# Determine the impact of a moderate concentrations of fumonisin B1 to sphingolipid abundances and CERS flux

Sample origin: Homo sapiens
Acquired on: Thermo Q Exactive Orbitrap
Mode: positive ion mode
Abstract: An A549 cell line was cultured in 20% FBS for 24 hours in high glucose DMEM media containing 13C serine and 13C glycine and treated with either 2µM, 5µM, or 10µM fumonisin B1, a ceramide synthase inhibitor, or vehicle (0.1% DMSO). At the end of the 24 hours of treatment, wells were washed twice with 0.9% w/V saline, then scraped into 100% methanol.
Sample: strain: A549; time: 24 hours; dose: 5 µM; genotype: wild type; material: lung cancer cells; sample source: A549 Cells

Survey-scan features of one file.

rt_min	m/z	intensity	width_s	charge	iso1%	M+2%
11.84	1484.145	3.6e5	4	-	-	-
11.84	654.619	2.8e5	4	-	-	-
11.85	788.557	1.8e6	4	1	59	-
11.85	551.503	1.2e6	4	1	55	-
11.85	1532.106	1.2e6	6	1	105	-
11.85	1434.090	5.3e5	5	1	86	-
11.85	444.420	5.2e5	3	-	-	-
11.86	736.529	1.7e6	3	-	-	-
11.86	874.274	8.8e5	5	-	-	-
11.86	891.301	8.0e5	4	-	-	-
11.86	409.382	3.5e5	3	-	-	-
11.87	613.519	1.3e6	5	-	-	-
11.87	1558.122	1.2e6	5	1	131	77
11.87	863.306	1.2e6	4	1	50	-
11.87	1490.057	1.1e6	5	1	101	-
11.87	1476.139	8.3e5	8	1	92	-
11.87	1490.909	7.0e5	3	1	90	-
11.87	1478.060	6.9e5	3	1	93	-
11.87	1550.154	6.1e5	5	1	110	-
11.88	1492.916	1.1e6	3	-	-	-
11.88	1442.097	1.1e6	3	-	-	-
11.88	2172.575	8.7e5	2	-	-	-
11.88	1576.169	7.6e5	3	1	95	-
11.88	1466.057	6.0e5	3	-	-	-
11.88	1456.072	5.4e5	6	-	-	-
11.89	1496.106	1.4e6	6	1	83	51
11.89	484.282	9.6e5	6	-	-	-
11.89	1471.035	6.6e5	4	-	-	-
11.90	364.261	1.6e6	4	-	-	-
11.90	361.273	1.2e6	4	-	-	-
11.90	1491.110	1.1e6	6	-	-	-
11.90	757.622	1.0e6	5	-	-	-
11.90	1424.050	6.3e5	3	-	-	-
11.91	1489.126	1.8e6	6	-	-	-
11.91	1265.845	1.4e6	4	1	70	73
11.91	1493.114	1.3e6	4	-	-	-
11.91	1506.089	1.3e6	7	1	105	-
11.91	2209.631	8.6e5	2	-	-	-
11.91	2207.629	8.5e5	4	-	-	-
11.91	2244.687	1.7e6	4	1	92	-
11.91	1513.630	8.4e5	2	-	-	-
11.91	593.560	3.7e5	3	-	-	-
11.92	1864.397	1.4e6	3	1	71	-
11.92	1864.895	1.3e6	3	-	-	-
11.92	1884.429	1.0e6	6	-	-	-
11.92	1582.180	9.3e5	4	-	-	-
11.93	1900.455	1.9e6	2	1	103	-
11.93	1151.366	1.8e6	6	2	139	-
11.93	1443.062	1.5e6	7	-	-	-
11.93	1882.424	1.4e6	3	2	116	-
11.93	535.558	1.4e6	4	-	-	-
11.93	552.562	1.3e6	6	-	-	-
11.93	760.866	8.3e5	5	-	-	-
11.94	1331.158	1.6e6	4	1	74	-
11.95	1506.176	1.2e6	6	-	-	-
11.95	1152.870	1.1e6	4	-	-	-
11.96	1531.655	1.8e6	3	-	-	-
11.96	1558.176	1.1e6	10	-	-	-
11.97	771.575	1.8e6	5	-	-	-
11.97	780.553	1.8e6	6	-	-	-
11.97	1444.067	1.5e6	7	1	120	-
11.97	800.547	9.7e5	6	-	-	-
11.97	723.492	8.3e5	3	-	-	-
11.97	1476.075	6.8e5	5	-	-	-
11.97	824.607	6.7e5	4	-	-	-
11.98	569.300	6.7e5	40	-	-	-
11.98	1578.182	9.8e5	7	-	-	-
11.99	1502.087	1.4e6	3	-	-	-
11.99	691.598	1.1e6	5	-	-	-
11.99	1147.328	1.1e6	4	-	-	-
11.99	1475.067	9.9e5	5	-	-	-
11.99	1532.103	5.6e5	3	-	-	-
12.00	1560.135	1.1e6	5	1	95	94
12.00	822.755	8.8e5	14	-	-	-
12.01	688.528	1.7e6	5	1	41	-
12.01	1500.083	1.5e6	4	-	-	-
12.01	1555.594	1.4e6	4	-	-	-
12.01	781.594	1.1e6	11	-	-	-
12.01	707.542	4.0e5	7	-	-	-
12.02	848.617	1.5e6	8	1	50	-
12.02	731.578	1.3e6	9	-	-	-
12.02	1515.135	1.1e6	8	-	-	-
12.02	812.273	1.0e6	4	-	-	-
12.02	1164.873	5.9e5	4	-	-	-
12.03	818.569	7.7e5	13	-	-	-
12.03	314.305	6.9e5	4	-	-	-
12.04	1569.611	1.4e6	3	-	-	-
12.04	910.632	1.2e6	6	1	77	-
12.04	826.618	9.9e5	5	-	-	-
12.04	1177.884	9.3e5	3	-	-	-
12.04	1498.112	7.4e5	9	-	-	-
12.05	1462.085	1.3e6	5	-	-	-
12.05	856.582	1.2e6	5	1	70	-
12.05	783.638	8.4e5	6	1	80	-
12.05	1559.122	6.9e5	5	-	-	-
12.05	749.571	5.2e5	4	-	-	-
12.05	753.564	1.3e6	3	-	-	-
12.05	1524.138	1.0e6	8	1	93	49
12.05	1608.187	6.9e5	12	-	-	-
12.06	1464.092	1.4e6	5	1	68	-
12.06	754.567	1.3e6	4	-	-	-
12.06	745.622	7.5e5	5	-	-	-
12.06	611.540	6.1e5	4	-	-	-
12.06	1557.204	6.0e5	5	-	-	-
12.07	620.566	1.4e6	5	1	55	-
12.07	756.591	1.0e6	14	-	-	-
12.07	547.400	9.1e5	3	-	-	-
12.07	1544.105	4.7e5	3	-	-	-
12.07	1483.095	3.7e5	3	-	-	-
12.08	623.386	8.0e5	5	-	-	-
12.08	1473.101	7.2e5	9	-	-	-
12.08	536.166	4.4e5	6	-	-	-
12.09	1585.199	1.6e6	9	-	-	-
12.09	806.568	9.3e5	3	-	-	-
12.09	1645.199	7.0e5	3	-	-	-
12.09	624.389	6.5e5	2	-	-	-
12.09	1563.157	6.5e5	5	-	-	-
12.09	1613.226	6.5e5	4	1	69	-
12.09	716.560	3.3e5	6	-	-	-
12.10	762.543	1.5e6	5	1	58	37
12.10	1624.215	1.1e6	6	-	-	-
12.10	563.576	9.6e5	5	1	33	-
12.11	1604.159	1.1e6	6	1	79	-
12.11	1602.145	7.3e5	3	1	76	-
12.11	2281.653	6.0e5	4	1	78	-
12.11	848.557	5.2e5	6	-	-	-
12.11	822.628	4.2e5	4	-	-	-
12.11	341.305	3.7e5	5	-	-	-
12.12	720.580	1.6e6	2	-	-	-
12.12	1646.210	1.0e6	6	1	85	-
12.12	1560.092	1.0e6	7	1	86	-
12.12	1894.897	7.1e5	4	-	-	-
12.12	808.515	4.6e5	4	-	-	-
12.12	1584.195	1.4e6	9	-	-	-
12.12	712.608	1.2e6	6	1	63	-
12.12	2307.659	8.3e5	4	1	82	-
12.12	1479.157	7.6e5	6	-	-	-
12.12	587.551	7.0e5	4	-	-	-
12.12	1548.133	5.8e5	6	-	-	-
12.12	949.284	4.6e5	3	-	-	-
12.12	1482.089	4.3e5	6	-	-	-
12.12	1492.073	4.1e5	6	1	112	-
12.12	998.817	3.8e5	3	-	-	-
12.13	699.678	1.9e6	16	1	47	-
12.13	1518.087	1.3e6	5	1	140	-
12.13	376.395	9.6e5	16	-	-	-
12.13	2305.661	6.8e5	4	-	-	-
12.13	1528.172	5.0e5	4	-	-	-
12.14	1504.173	1.7e6	4	1	90	92
12.14	772.613	1.5e6	10	-	-	-
12.14	597.524	6.6e5	6	-	-	-
12.14	932.258	6.2e5	5	-	-	-
12.14	1022.819	5.5e5	7	-	-	-
12.14	819.572	4.0e5	3	-	-	-
12.15	1508.099	1.3e6	4	1	59	-
12.15	886.633	1.2e6	8	-	-	-
12.15	759.610	1.1e6	10	-	-	-
12.15	1506.090	6.4e5	5	1	133	-
12.15	1446.082	5.9e5	3	-	-	-
12.15	807.573	5.0e5	9	-	-	-
12.16	714.543	9.6e5	12	-	-	-
12.17	1480.167	1.1e6	6	-	-	-
12.17	1492.162	4.7e5	3	-	-	-
12.18	778.565	1.4e6	4	-	-	-
12.18	757.558	7.6e5	5	-	-	-
12.18	1649.229	4.2e5	6	-	-	-
12.18	874.632	4.1e5	8	-	-	-
12.18	489.416	3.6e5	3	-	-	-
12.19	559.517	1.1e6	5	-	-	-
12.19	1606.168	9.5e5	8	1	73	-
12.19	1565.124	8.4e5	7	-	-	-
12.19	887.636	6.4e5	9	-	-	-
12.19	1546.116	4.1e5	5	-	-	-
12.19	806.606	8.6e5	9	-	-	-
12.19	1499.215	7.8e5	3	1	106	-
12.19	1588.215	4.9e5	4	-	-	-
12.20	1565.225	1.5e6	4	1	88	50
12.20	1586.206	9.6e5	9	-	-	-
12.20	1610.211	9.2e5	5	1	83	44
12.20	1494.184	7.9e5	4	1	85	51
12.20	1542.148	6.5e5	3	-	-	-
12.20	1502.108	6.2e5	9	1	106	-
12.20	1625.225	6.0e5	4	-	-	-
12.20	1516.210	5.4e5	3	1	77	-
12.20	1525.186	3.6e5	4	-	-	-
12.20	799.545	3.3e5	5	-	-	-
12.21	1591.239	9.4e5	5	1	95	-
12.21	1539.209	8.3e5	6	1	146	-
12.21	678.545	6.5e5	5	1	61	45
12.21	1500.133	4.8e5	7	1	107	-
12.21	817.555	3.5e5	4	-	-	-
12.21	1536.138	3.3e5	4	-	-	-
12.22	1553.227	1.2e6	4	1	98	67
12.22	1615.243	7.4e5	5	1	125	64
12.22	807.609	6.4e5	8	-	-	-
12.22	1512.953	6.1e5	4	-	-	-
12.22	1511.180	5.5e5	4	1	75	100
12.22	371.315	4.6e5	13	-	-	-
12.22	1514.960	4.4e5	2	-	-	-
12.22	321.173	3.6e5	4	-	-	-
12.23	801.648	1.2e6	6	1	56	-
12.23	1519.191	9.2e5	3	-	-	-
12.23	1587.213	8.7e5	7	-	-	-
12.23	754.537	8.2e5	6	1	53	-
12.23	1524.181	6.7e5	3	-	-	-
12.23	1558.257	6.6e5	4	1	94	-
12.23	1609.277	6.0e5	3	-	-	-
12.23	793.570	6.0e5	17	-	-	-
12.23	1555.189	5.0e5	3	-	-	-
12.23	1464.175	3.7e5	3	-	-	-
12.23	1641.257	3.5e5	5	-	-	-
12.24	1481.171	1.5e6	6	1	105	65
12.24	1488.136	1.3e6	10	1	120	-
12.24	585.524	1.0e6	6	-	-	-
12.24	1523.218	9.5e5	4	1	88	92
12.24	1556.201	9.2e5	5	1	88	-
12.24	1530.186	8.4e5	7	-	-	-
12.24	816.551	5.7e5	6	-	-	-
12.24	823.758	5.5e5	12	-	-	-
12.25	1476.139	1.6e6	4	1	87	59
12.25	828.642	1.5e6	5	-	-	-
12.25	1472.099	1.5e6	6	1	63	56
12.25	1531.190	1.5e6	7	1	91	88
12.25	1428.081	1.1e6	3	1	83	-
12.25	1439.122	1.0e6	4	1	97	52
12.25	1513.141	1.0e6	7	-	-	-
12.25	1470.089	8.9e5	6	1	101	-
12.25	720.546	7.4e5	4	-	-	-
12.25	696.651	5.6e5	7	-	-	-
12.25	1470.132	4.6e5	5	-	-	-
12.25	1603.241	4.3e5	4	-	-	-
12.25	822.629	4.2e5	6	-	-	-
12.25	1472.143	3.9e5	7	1	64	-
12.25	782.547	2.9e5	2	-	-	-
12.25	1446.129	1.0e6	5	1	83	-
12.25	646.582	8.8e5	5	1	55	-
12.25	1499.117	5.9e5	5	-	-	-
12.25	1434.092	5.9e5	4	1	75	102
12.25	1426.063	5.5e5	3	1	132	-
12.26	1462.121	1.3e6	5	1	110	62
12.26	797.652	1.2e6	8	1	50	-
12.26	364.261	9.2e5	5	-	-	-
12.26	1636.617	8.9e5	5	-	-	-
12.26	1520.201	8.7e5	4	1	86	-
12.26	1446.086	6.5e5	4	1	80	87
12.26	835.489	6.0e5	7	1	73	-
12.26	462.298	5.8e5	5	-	-	-
12.26	1642.262	4.0e5	4	-	-	-
12.27	1619.592	1.0e6	4	-	-	-
12.27	1641.573	5.9e5	5	1	69	-
12.27	612.182	5.2e5	16	-	-	-
12.27	803.578	4.8e5	4	-	-	-
12.27	539.498	3.7e5	3	-	-	-
12.27	1461.107	3.6e5	3	-	-	-
12.28	849.633	1.6e6	9	-	-	-
12.28	827.664	1.4e6	8	-	-	-
12.28	1454.095	1.1e6	5	1	102	79
12.28	808.622	9.7e5	5	1	48	-
12.28	1490.191	8.7e5	5	1	82	-
12.28	339.289	6.6e5	7	-	-	-
12.28	692.634	6.5e5	13	-	-	-
12.28	1576.253	4.0e5	3	-	-	-
12.28	788.334	2.8e5	3	-	-	-
12.29	1757.541	6.3e5	3	-	-	-
12.29	1408.098	5.5e5	4	-	-	-
12.29	1431.094	3.8e5	6	-	-	-
12.29	785.625	2.7e5	4	-	-	-
12.30	563.540	1.1e6	6	-	-	-
12.30	1620.594	8.1e5	4	-	-	-
12.30	1502.152	5.9e5	5	1	79	-
12.30	928.745	5.7e5	4	-	-	-
12.30	799.660	4.3e5	4	-	-	-
12.31	1558.216	1.4e6	6	1	121	45
12.31	1221.347	1.2e6	4	1	78	61
12.31	1499.164	8.5e5	6	-	-	-
12.31	802.575	6.9e5	5	-	-	-
12.31	1547.221	6.8e5	4	-	-	-
12.31	846.622	6.3e5	11	-	-	-
12.31	1513.987	6.0e5	3	1	60	-
12.31	943.716	4.2e5	5	-	-	-
12.31	429.089	4.0e5	3	-	-	-
12.31	1608.229	3.6e5	4	-	-	-
12.32	792.554	1.3e6	6	1	58	-
12.32	952.833	1.0e6	15	1	68	-
12.32	884.614	9.9e5	8	1	76	-
12.32	784.562	9.0e5	4	1	56	-
12.32	1220.346	8.8e5	5	-	-	-
12.32	828.667	7.4e5	7	-	-	-
12.32	531.463	6.7e5	40	-	-	-
12.32	853.726	6.2e5	13	1	83	-
12.32	865.642	5.8e5	8	-	-	-
12.32	563.577	4.8e5	4	-	-	-
12.32	661.614	4.5e5	12	-	-	-
12.32	958.880	4.2e5	13	-	-	-
12.32	630.554	1.6e6	4	-	-	-
12.32	617.551	1.3e6	4	1	37	-
12.32	927.742	1.0e6	8	-	-	-
12.32	875.648	9.4e5	7	-	-	-
12.32	780.553	8.5e5	4	1	33	-
12.32	1545.727	7.6e5	3	2	119	-
12.32	1498.965	5.9e5	3	-	-	-
12.32	850.572	5.8e5	4	-	-	-
12.32	980.864	4.5e5	9	-	-	-
12.32	1625.229	3.8e5	2	-	-	-
12.33	846.639	7.1e5	5	-	-	-
12.33	1479.099	6.9e5	5	-	-	-
12.33	1523.172	6.4e5	6	-	-	-
12.33	768.635	5.3e5	6	-	-	-
12.33	1549.134	5.1e5	5	-	-	-
12.33	1552.169	3.8e5	5	-	-	-
12.33	503.431	3.3e5	6	-	-	-
12.34	912.649	1.4e6	6	1	64	-
12.34	635.540	1.3e6	4	1	65	-
12.34	973.805	6.9e5	24	-	-	-
12.34	1734.603	6.0e5	2	-	-	-
12.34	1537.138	5.6e5	9	-	-	-
12.34	1474.159	5.2e5	5	1	88	-
12.34	1497.152	2.7e5	6	-	-	-
12.35	1508.200	1.8e6	4	1	89	39
12.35	587.540	1.5e6	6	1	44	-
12.35	1538.152	1.2e6	6	1	108	-
12.35	1575.212	1.1e6	5	-	-	-
12.35	1544.725	8.0e5	4	-	-	-
12.35	1465.138	6.5e5	14	1	54	-
12.35	1546.117	6.4e5	9	-	-	-
12.35	1548.184	4.6e5	4	-	-	-
12.35	1563.214	4.5e5	4	-	-	-
12.35	1588.167	4.5e5	4	-	-	-
12.35	549.488	3.7e5	7	-	-	-
12.35	1542.223	3.4e5	5	-	-	-
12.36	1409.054	1.6e6	5	1	81	55
12.36	579.535	1.6e6	5	1	60	-
12.36	1536.758	1.0e6	4	1	73	-
12.36	934.369	9.2e5	4	-	-	-
12.36	1539.768	8.3e5	3	-	-	-
12.36	1475.064	7.4e5	6	1	109	-
12.36	702.413	5.7e5	6	-	-	-
12.36	781.620	5.3e5	5	-	-	-
12.36	1548.129	5.3e5	10	-	-	-
12.36	1747.615	5.1e5	3	-	-	-
12.36	1463.065	5.1e5	3	-	-	-
12.36	1423.033	5.0e5	3	-	-	-
12.36	1534.168	4.8e5	4	-	-	-
12.36	517.447	3.9e5	8	-	-	-
12.36	1530.184	3.0e5	3	-	-	-
12.37	767.632	7.7e5	6	-	-	-
12.37	1447.029	7.2e5	4	-	-	-
12.37	1558.740	7.0e5	4	1	83	-
12.37	1134.789	5.6e5	5	-	-	-
12.38	740.560	1.7e6	7	1	55	-
12.38	327.078	1.6e6	5	-	-	-
12.38	1524.198	1.5e6	4	1	102	53
12.38	708.512	1.5e6	5	1	44	-
12.38	1490.152	1.2e6	5	1	78	-
12.38	1498.160	9.8e5	10	-	-	-
12.38	1565.172	8.1e5	12	-	-	-
12.38	1536.133	7.9e5	9	-	-	-
12.38	1553.785	7.9e5	3	1	77	-
12.38	1531.127	6.3e5	5	-	-	-
12.38	1363.858	5.4e5	3	1	98	-
12.38	548.540	4.9e5	3	-	-	-
12.38	1433.051	4.8e5	3	-	-	-
12.38	846.601	4.4e5	4	-	-	-
12.38	1496.104	4.0e5	6	-	-	-
12.38	703.575	3.7e5	8	-	-	-
12.39	701.409	1.5e6	5	-	-	-
12.39	383.141	1.3e6	4	-	-	-
12.39	1511.217	7.6e5	7	1	79	77
12.39	1500.169	6.5e5	7	-	-	-
12.39	1590.184	6.1e5	9	-	-	-
12.39	742.538	5.3e5	6	-	-	-
12.39	1457.054	5.1e5	4	1	92	-
12.39	1477.075	4.9e5	5	-	-	-
12.39	1511.126	4.8e5	3	-	-	-
12.39	667.449	4.3e5	5	-	-	-
12.39	1424.037	4.2e5	5	-	-	-
12.39	974.809	2.8e5	3	-	-	-
12.39	1480.111	1.6e6	5	1	85	67
12.39	816.692	1.3e6	6	1	62	-
12.39	1585.237	1.2e6	10	1	90	52
12.39	1512.136	9.4e5	7	1	111	-
12.39	667.466	9.0e5	5	-	-	-
12.39	1435.068	8.4e5	4	1	89	46
12.39	1449.044	4.5e5	5	-	-	-
12.40	816.588	1.2e6	6	1	47	-
12.40	1415.006	1.1e6	4	1	103	66
12.40	972.802	1.0e6	12	-	-	-
12.40	800.557	1.0e6	7	1	69	-
12.40	820.587	9.6e5	6	1	69	-
12.40	1547.167	8.4e5	4	-	-	-
12.40	484.282	7.3e5	5	-	-	-
12.40	637.556	6.2e5	5	-	-	-
12.40	361.273	6.0e5	5	-	-	-
12.40	1553.173	4.9e5	12	-	-	-
12.40	796.523	4.9e5	2	-	-	-
12.40	1502.089	4.6e5	6	1	90	-
12.40	371.316	4.4e5	66	-	-	-
12.40	808.621	4.3e5	13	-	-	-
12.40	808.639	4.0e5	6	-	-	-
12.41	523.472	1.5e6	5	1	39	-
